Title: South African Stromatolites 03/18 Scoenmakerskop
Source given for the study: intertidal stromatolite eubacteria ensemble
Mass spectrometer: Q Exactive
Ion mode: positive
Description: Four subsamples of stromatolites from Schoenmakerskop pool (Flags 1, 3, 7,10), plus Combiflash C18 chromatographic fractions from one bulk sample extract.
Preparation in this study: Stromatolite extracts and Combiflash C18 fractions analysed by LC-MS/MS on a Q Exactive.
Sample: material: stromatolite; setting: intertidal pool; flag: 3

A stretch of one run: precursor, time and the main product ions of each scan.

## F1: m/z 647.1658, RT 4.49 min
above 70% of base peak	328.0365
10-30%	495.0769,343.0614,312.0654
below 10%	510.0906,480.9917,451.1100,439.1051,305.6735,290.1507,119.0340,91.9071,91.9024

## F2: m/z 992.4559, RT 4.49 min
above 70% of base peak	312.0638
30-70%	631.1854,384.2548
below 10%	602.2601,519.9835,337.6568,327.0890,326.0784,320.2566,222.0404,210.8948,183.8412,141.1285

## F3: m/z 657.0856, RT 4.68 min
above 70% of base peak	614.0679
30-70%	657.0857,629.0910
10-30%	626.0641,616.1606,598.0698
below 10%	625.0532,597.0646,570.0762,437.6602,204.8174,196.0143,177.0440

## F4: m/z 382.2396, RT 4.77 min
above 70% of base peak	382.2394,318.2409
10-30%	178.0843
below 10%	341.2083,219.1730,150.0531,137.0450,122.0582,95.0342

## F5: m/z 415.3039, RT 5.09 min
above 70% of base peak	415.3031
30-70%	115.0367
below 10%	397.1830,323.2551,313.9826,150.9401,115.0862

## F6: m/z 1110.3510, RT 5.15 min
above 70% of base peak	547.1654
30-70%	519.1707
10-30%	491.1759
below 10%	397.1340,91.9052

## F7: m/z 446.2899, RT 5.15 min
above 70% of base peak	446.2894
10-30%	174.0389
below 10%	300.0157,186.0388,81.0703

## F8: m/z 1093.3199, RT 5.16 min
above 70% of base peak	547.1638
30-70%	546.1570,519.1700
10-30%	491.1752
below 10%	518.1607,517.1553,490.1664,398.1412,397.1341

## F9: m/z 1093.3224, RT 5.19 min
above 70% of base peak	547.1642
30-70%	519.1704
10-30%	546.1578,518.1606,491.1750
below 10%	517.1548,501.1586,490.1639,425.1280,398.1430,397.1345

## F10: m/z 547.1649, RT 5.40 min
above 70% of base peak	547.1638,519.1700
30-70%	491.1754
10-30%	398.1417,397.1336
below 10%	518.1577,502.1619,501.1600,490.1664,473.1656,425.1292,396.1258,383.1186

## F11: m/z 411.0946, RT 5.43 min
above 70% of base peak	411.0943
below 10%	385.1015,356.3818,280.0492,124.8776,123.1171,109.1013

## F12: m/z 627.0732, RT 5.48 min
above 70% of base peak	627.0735,599.0795
30-70%	571.0833
10-30%	490.1685
below 10%	598.0652,570.0763,492.1731,489.1602,478.0482,477.0425,398.1425,397.1339,396.1246,91.9049

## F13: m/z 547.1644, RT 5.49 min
above 70% of base peak	547.1636,519.1700
30-70%	491.1751
10-30%	398.1417
below 10%	518.1573,502.1649,490.1669,489.1603,473.1620,425.1288,401.1259,397.1332,396.1263

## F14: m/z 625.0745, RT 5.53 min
above 70% of base peak	625.0733
30-70%	597.0807
10-30%	569.0860,490.1683
below 10%	596.0678,580.0714,568.0783,518.1634,489.1589,476.0516,398.1412,397.1344,396.1246,115.0866

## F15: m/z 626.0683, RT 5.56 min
above 70% of base peak	626.0668
10-30%	598.0770,597.0612
below 10%	581.0740,570.0808,569.0715,517.1528,516.1445,505.0322,488.1532,425.1259,400.1189,397.1288,115.0865

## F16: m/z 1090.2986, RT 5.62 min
above 70% of base peak	546.1557
30-70%	545.1501
10-30%	518.1612
below 10%	933.3298,737.9813,664.1991,605.8439,544.1481,517.1538,490.1654,489.1581,297.7606,245.2998,143.1397

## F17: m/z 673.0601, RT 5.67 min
above 70% of base peak	673.0601
30-70%	645.0664
10-30%	617.0712,537.4498,490.1670,489.1593
below 10%	644.0556,616.0602,518.1609,517.1523,425.1274,398.1412,397.1342,396.1253

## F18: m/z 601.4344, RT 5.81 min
above 70% of base peak	555.4300
10-30%	601.4366,553.4130,339.2211,327.2209,325.2052
below 10%	537.4200,535.4034,517.3932,393.2704,355.2545,355.2153,343.2167,337.2045

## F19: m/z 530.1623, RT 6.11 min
above 70% of base peak	530.1628
10-30%	502.1674,501.1607
below 10%	485.1628,474.1736,473.1664,388.3780,374.2274,321.7720,91.9040

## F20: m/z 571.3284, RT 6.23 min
above 70% of base peak	137.0459
30-70%	163.0424
10-30%	409.2957,145.0322,97.0285
below 10%	238.8218,155.0693,75.0266

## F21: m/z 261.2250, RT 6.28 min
above 70% of base peak	261.2249
10-30%	85.1013
below 10%	220.1095,186.7840,97.1014

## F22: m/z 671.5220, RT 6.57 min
above 70% of base peak	485.3017
10-30%	509.4552,91.9044
below 10%	401.2437,240.9321,180.0763

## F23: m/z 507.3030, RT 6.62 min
above 70% of base peak	507.3031,97.0286
10-30%	237.0107,194.9999
below 10%	218.9994,164.9896,138.9735,122.9787,104.9685

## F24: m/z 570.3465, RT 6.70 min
above 70% of base peak	570.3457,408.3128,148.0620,136.0620
10-30%	163.0427
below 10%	504.7852,396.0686,310.0965,298.0976,163.1488,145.0319,107.0854,97.0287,91.9049

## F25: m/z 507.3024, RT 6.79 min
above 70% of base peak	507.3022,97.0286
30-70%	194.9999
10-30%	237.0107
below 10%	489.2895,294.3167,218.9999,176.9892,164.9898,162.9739,122.9784,111.0440,104.9682,91.9035

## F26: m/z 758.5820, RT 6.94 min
above 70% of base peak	184.0736
10-30%	758.5902,671.5211
below 10%	684.5493,603.5364,529.3535,484.0146,433.6595,206.0671,147.0713,124.9998,113.0601,109.1016,86.0968

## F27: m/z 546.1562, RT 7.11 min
above 70% of base peak	546.1564
10-30%	518.1619,517.1544
below 10%	529.1531,528.4782,501.1564,500.1519,490.1636,489.1600,453.1272,425.1284,400.1202,397.1349,91.9040

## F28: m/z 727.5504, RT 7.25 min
above 70% of base peak	248.2377,220.0820
30-70%	727.5478
10-30%	709.5358,427.2916,238.0921,176.0929
below 10%	490.4626,468.2956,266.2498,202.0716,174.0773,158.0814,94.0656

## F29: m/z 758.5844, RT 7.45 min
above 70% of base peak	184.0736
10-30%	758.5917,671.5218
below 10%	684.5588,603.5316,206.0672,125.0004,95.0856,91.9056,86.0966,81.0701

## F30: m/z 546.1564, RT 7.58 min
above 70% of base peak	546.1567
10-30%	518.1615,517.1546
below 10%	529.1503,511.3257,501.1594,500.1472,490.1643,489.1620,473.1644,425.1269,400.1212,397.1308,91.9037
